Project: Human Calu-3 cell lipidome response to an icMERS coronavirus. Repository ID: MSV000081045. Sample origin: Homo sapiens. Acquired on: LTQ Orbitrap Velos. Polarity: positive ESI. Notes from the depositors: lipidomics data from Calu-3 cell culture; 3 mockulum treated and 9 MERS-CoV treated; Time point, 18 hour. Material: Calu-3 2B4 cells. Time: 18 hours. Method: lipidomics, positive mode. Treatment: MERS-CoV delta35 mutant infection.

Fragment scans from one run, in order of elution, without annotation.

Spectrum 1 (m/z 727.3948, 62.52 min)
280.3322:8 308.2531:7 339.9481:21 341.1519:14 342.0438:27 351.4324:100 364.3360:20 365.3049:35 390.3537:9 433.2161:21 439.4508:9 453.5508:27 454.5259:23 467.4784:8 533.6191:19 551.5231:10 552.7366:13 580.7283:8 607.9657:14 615.7101:8 629.7806:12 639.7178:9 645.6120:8 649.7262:7 667.6836:27 668.6589:74 669.6622:59 671.7890:10 681.5845:13 684.3673:20 689.8652:8 691.6608:16 692.9996:9 709.1362:59 709.7846:93 710.5370:93

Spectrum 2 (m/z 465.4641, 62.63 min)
373.4494:5 391.4662:18 393.4810:4 411.4879:100 412.3573:12

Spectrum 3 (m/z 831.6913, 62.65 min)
183.9487:100 690.6549:6 708.6992:3 771.6739:3 787.6906:3 788.6160:44 813.6859:40

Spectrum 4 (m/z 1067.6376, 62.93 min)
787.3294:15 843.3926:89 899.4547:98 955.5167:100 1011.5815:18

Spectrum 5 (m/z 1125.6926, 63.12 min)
386.4681:9 387.3304:10 392.3025:9 463.5357:11 499.1157:9 541.5388:13 548.5288:11 577.6974:19 584.5118:8 785.4131:9 802.7283:11 805.1544:9 825.0186:12 842.6226:9 902.7023:9 931.6107:8 954.0585:9 966.8016:8 994.1489:9 1022.0914:10 1040.7285:34 1043.5797:11 1051.9803:10 1052.9204:10 1064.2622:23 1065.1603:19 1065.9922:52 1067.8160:50 1069.7157:11 1081.6914:33 1083.8130:15 1090.4581:10 1091.2390:9 1107.1392:56 1108.0787:100 1109.0675:26

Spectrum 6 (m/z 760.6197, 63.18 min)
184.0453:34 339.3619:5 340.3745:7 364.3591:14 365.3502:16 366.3398:7 367.4005:3 368.4084:5 369.4071:3 392.3850:13 393.3978:18 394.3826:9 395.4246:4 396.4459:7 397.4277:4 420.4105:21 421.4319:37 422.4159:21 619.7211:100 741.7585:6 742.7620:17

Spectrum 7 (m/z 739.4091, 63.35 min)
340.0397:26 347.4212:33 365.3829:100 441.3743:3 442.4169:2 592.7120:7 593.7569:3 614.6646:7 615.6724:5 618.7071:13 619.7949:22 640.7213:14 641.6962:9 679.6518:3 680.5693:3 681.7968:2 695.7471:2 720.9741:7 722.2811:51

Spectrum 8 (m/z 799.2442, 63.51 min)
183.9976:46 185.0306:4 208.0744:2 353.4202:3 367.3970:2 483.2769:3 497.4152:3 525.5701:2 547.4525:3 581.5848:2 591.6684:4 592.8895:4 595.9213:3 605.7815:2 607.5627:2 615.7803:8 617.6782:3 618.7493:3 636.7640:2 651.7303:4 657.6865:8 658.7573:9 665.7520:3 674.8471:2 675.8284:3 738.5585:19 739.6566:100 740.6876:28 741.7740:5 755.6868:11 756.8050:8 763.6990:3 765.8362:3 780.7919:12 781.7963:24 782.9092:4

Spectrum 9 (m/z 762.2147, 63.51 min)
147.0654:8 149.0446:21 151.0413:7 184.0729:100 185.0766:14 221.0840:13 222.0847:5 223.0802:9 225.0428:6 227.0398:4 281.0506:18 282.0511:12 283.0476:22 284.0484:5 285.0453:4 299.0611:10 300.0615:8 301.0584:13 302.0591:4 341.0167:8 342.0175:8 343.0146:16 344.0150:8 345.0116:5 355.0698:4 356.0693:4 357.0670:10 358.0682:4 359.0310:6 360.0288:4 361.0252:12 362.0262:4 363.0229:4 417.0337:11 418.0346:5 419.0315:6

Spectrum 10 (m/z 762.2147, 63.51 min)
184.0029:52 185.0251:9 281.0466:65 282.0298:53 283.0400:100 284.0245:33 285.0291:23 299.0361:15 300.0438:10 301.0196:16 341.0255:11 342.1272:9 343.0526:22 344.0352:10 345.0947:9 355.1247:9 356.1490:9 357.1232:16 359.1162:8 417.1565:9 419.1360:9 429.1250:15 430.1326:19 431.1147:59 432.1227:33 433.1184:38 503.1849:13 504.2229:24 505.1831:93 506.1705:63 507.1569:95 619.8494:7 620.7012:80 621.7289:13 743.8107:8 744.8962:10

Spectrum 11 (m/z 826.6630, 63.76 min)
183.9546:100 221.9297:2 504.3815:5 627.5518:11 634.7551:3 643.7532:3 644.7456:9 645.7255:26 646.7057:66 647.7487:3 648.7028:7 662.8073:3 663.7446:11 664.7221:26 685.6530:21 725.5864:4 765.7511:3 766.6882:34 767.6765:89 768.6141:4 782.7558:3 783.6364:17 807.9841:4 808.8218:7

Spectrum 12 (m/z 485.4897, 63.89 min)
99.0607:18 159.0807:18 187.1110:49 385.0134:21 411.2327:21 467.4225:100

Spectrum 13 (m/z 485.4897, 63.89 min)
187.1774:7 189.1460:5 205.1554:5 223.1207:7 295.2353:8 311.2466:5 337.2296:5 353.2751:9 357.3810:5 359.3452:10 397.2809:13 411.2747:7 425.1859:19 427.3934:12 429.4356:10 439.3627:5 467.5254:100 468.4357:47 476.8259:6

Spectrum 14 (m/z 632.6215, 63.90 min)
95.0852:4 97.1009:2 109.1010:3 121.1010:3 135.1168:2 252.2684:13 253.2718:11 254.2753:2 264.2685:100 265.2716:100 266.2747:19 282.2789:25 283.2821:25 284.2850:5 613.6108:9 614.6149:5 632.6292:5

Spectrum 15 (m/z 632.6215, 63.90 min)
264.3287:48 265.3064:46 266.2883:7 282.3441:6 283.3262:6 409.4913:3 601.7700:15 602.7528:6 613.7435:100 614.7124:41

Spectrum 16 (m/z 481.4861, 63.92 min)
425.9201:100 427.4299:62 479.7675:3

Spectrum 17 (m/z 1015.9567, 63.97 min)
308.1473:8 406.2493:9 428.3698:12 429.3384:15 431.2951:12 432.3155:9 455.3539:11 520.7708:14 576.5453:12 703.5697:8 706.6009:10 707.6722:19 708.6604:45 734.7695:14 783.5030:10 791.6061:11 821.6808:9 837.8305:17 843.8865:9 845.9330:10 846.9305:10 854.8265:13 881.4770:9 883.8823:9 919.5508:9 928.2399:16 930.7613:25 931.7919:15 941.9752:12 955.8685:41 956.6246:18 957.9348:24 973.0463:10 980.0703:20 997.9457:100 999.0346:31

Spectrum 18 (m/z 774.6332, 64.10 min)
183.9817:100 184.8169:3 378.2933:2 379.4144:3 633.6575:18 731.6961:5 755.8480:3 756.7552:8

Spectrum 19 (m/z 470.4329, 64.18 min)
147.1445:2 170.9236:6 213.2176:3 217.2441:3 268.3073:2 270.2580:41 288.3446:4 312.3611:2 329.1948:100 330.1828:28 337.7706:3 352.2310:2 358.3115:4 381.7097:4 382.4286:3 385.3161:2 388.3817:3 396.4214:6 409.1998:11 410.2881:8 411.3666:2 412.3352:7 413.8646:6 414.7677:2 427.4968:3 430.6967:3 431.6657:5 435.4415:2 439.6646:5 440.3122:13 441.0359:5 452.4908:41 453.5137:19 455.5164:54 461.2831:6

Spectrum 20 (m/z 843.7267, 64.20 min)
183.9993:100 719.7774:3 783.8000:5 784.7780:3 825.8093:14

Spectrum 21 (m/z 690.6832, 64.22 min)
183.9730:7 439.2404:3 453.2692:13 496.5805:14 549.4931:2 565.3797:97 579.3809:45 616.1025:2 630.5736:7 631.6540:2 632.6696:10 635.6310:2 644.7154:3 654.7401:4 655.6388:5 658.7273:3 672.0858:8 672.7626:38 673.6830:16 690.6805:100

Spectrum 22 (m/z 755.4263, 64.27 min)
291.2562:3 340.1259:19 341.0886:8 342.1027:28 361.4316:40 362.4465:22 378.3473:3 379.4659:100 381.4677:95 736.3816:6 737.6701:21 738.5702:57

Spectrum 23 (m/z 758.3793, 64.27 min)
95.0844:3 107.0964:2 109.1006:3 123.1159:3 149.0444:9 154.1557:3 156.1128:3 184.0730:100 215.9851:3 221.0833:7 230.7614:2 239.0968:3 244.8373:3 281.0509:11 299.0614:6 339.2888:40 341.0172:6 355.0701:5 359.0277:6 364.2672:5 367.3197:35 392.2913:5 395.3509:21 415.0400:4 415.0746:3 420.3171:4 427.1458:3 522.5662:4 541.6114:3 612.9492:4 623.3245:3 637.8823:3 694.4850:3 758.3829:89

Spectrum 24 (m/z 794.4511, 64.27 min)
95.0851:2 97.1007:2 109.1008:2 120.9659:5 124.9992:2 135.1164:2 146.9817:15 164.0082:8 184.0731:100 185.0768:3 264.2676:3 307.2993:3 589.5557:3 611.5407:4 631.6032:3 653.5874:2 735.5278:11 751.5593:8

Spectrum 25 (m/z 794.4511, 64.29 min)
183.9681:25 264.3300:5 367.3282:2 381.3754:3 387.2436:2 409.3888:3 423.4434:4 456.4387:3 465.5323:2 479.5654:3 495.4578:6 507.5387:2 515.4490:2 521.5306:8 549.5892:2 577.5912:4 611.6872:4 614.8058:3 647.6897:5 653.7202:13 669.6972:10 670.6732:5 671.7878:3 696.6938:3 733.5222:3 734.7553:12 735.6336:100 737.1309:2 737.7819:2 738.6936:4 751.6230:64 758.9836:3 775.8613:7 776.8599:11 777.7758:7

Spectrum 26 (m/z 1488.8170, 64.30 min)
430.3220:9 499.1931:9 554.4907:8 652.0051:14 709.5160:19 725.6989:13 787.8324:4 819.9977:6 838.7289:27 847.3429:8 857.5765:9 867.0458:16 874.2638:11 903.0183:8 1032.0377:17 1037.0063:4 1177.4496:6 1185.9647:13 1230.1147:8 1231.2378:17 1243.3690:13 1299.7538:17 1319.5460:14 1342.0312:28 1371.2156:17 1386.2275:13 1403.7083:6 1406.9718:15 1430.0442:15 1444.9453:21 1451.3795:10 1453.0505:25 1455.6400:5 1457.1443:12 1469.9806:19 1471.1920:100

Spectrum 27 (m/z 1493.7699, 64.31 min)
619.6815:15 647.6365:16 721.5209:26 737.7588:12 747.7869:12 757.7628:19 776.7071:15 826.5176:10 829.0360:13 849.8840:17 858.6368:34 860.6368:28 873.5686:11 875.8837:16 877.8645:12 891.8053:21 893.8594:32 895.6354:21 897.5562:14 903.0558:20 919.4725:17 921.6732:29 931.6942:17 1064.1418:12 1074.3881:12 1322.3315:27 1331.8892:17 1335.8380:20 1337.9331:20 1348.1392:16 1353.4691:11 1409.0170:28 1432.1560:11 1458.1812:56 1476.1287:100 1485.0724:45

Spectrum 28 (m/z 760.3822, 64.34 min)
184.0730:100 760.3841:17

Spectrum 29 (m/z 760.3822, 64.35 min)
183.9929:100 504.3300:3 741.6740:6

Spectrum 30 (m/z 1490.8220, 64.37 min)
616.6543:29 838.1586:32 873.6937:100 874.4097:70 880.6366:18 894.8315:38 899.2847:74 900.7314:28 927.6746:37 1028.1331:20 1061.9504:24 1090.9393:36 1109.6910:57 1111.1877:34 1122.9399:20 1127.9570:20 1141.4707:37 1170.7656:48 1210.7705:100 1233.2615:30 1236.7887:42 1256.0922:18 1259.4954:47 1330.5237:25 1347.5945:36 1357.6350:23 1360.2991:24 1405.5312:49 1417.5823:49 1423.5380:26 1428.2107:84 1431.5370:26 1433.4521:21 1472.6810:71 1473.5593:21 1474.3040:34

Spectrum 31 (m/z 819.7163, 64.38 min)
183.9874:100 184.9809:27 185.9625:9 759.7188:5 760.6543:2 801.8023:14

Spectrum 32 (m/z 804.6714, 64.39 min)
124.9997:3 184.0730:100 185.0766:19 186.0774:5 804.6750:30

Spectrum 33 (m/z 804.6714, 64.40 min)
184.0114:100 185.0011:20 185.9897:4 680.7834:6

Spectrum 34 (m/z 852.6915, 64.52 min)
183.9678:18 711.6815:100 792.6749:9 793.6479:12

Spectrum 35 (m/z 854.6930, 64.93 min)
183.9704:100 185.0546:2 713.6843:45 769.6631:2 794.7115:11 795.7142:11 796.7537:3 835.9093:3 836.9077:8 837.8192:3

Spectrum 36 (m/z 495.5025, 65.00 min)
109.0932:3 111.0919:4 123.1254:3 125.1629:4 135.0825:3 139.0748:3 149.1152:4 153.1799:3 154.1609:2 163.1766:3 167.1541:4 177.1733:3 178.1783:2 181.1861:4 191.1811:3 195.1875:3 196.1939:2 206.2202:3 209.2195:3 210.2352:3 223.2532:3 228.1872:2 234.2688:3 238.2825:2 251.2563:3 266.3340:3 307.3831:2 383.3218:3 439.5160:100 441.5333:92 477.5570:3

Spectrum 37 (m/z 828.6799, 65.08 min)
183.9940:100 687.7029:22 769.6437:2 809.9864:2 810.8713:5

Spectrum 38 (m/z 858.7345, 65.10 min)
120.9659:6 124.9368:3 124.9994:5 167.9795:10 184.0729:100 185.0770:4 185.9895:5 186.0783:3 815.5795:6

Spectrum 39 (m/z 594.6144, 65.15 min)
239.1981:36 267.2262:87 272.3429:6 295.2823:100 300.2999:13 309.3176:4 310.2998:3 323.3022:60 328.3437:17 356.3836:10 576.6609:14 577.6011:7

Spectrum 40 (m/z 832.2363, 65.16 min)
147.0656:11 149.0448:27 167.0555:2 184.0732:8 207.0322:7 221.0844:48 225.0428:14 239.0949:12 266.9990:11 281.0510:47 285.0096:16 295.1029:2 299.0614:28 326.9652:7 341.0176:27 344.9764:6 355.0696:100 359.0284:16 400.9842:12 415.0367:23 418.9949:3 429.0885:6 489.0552:2
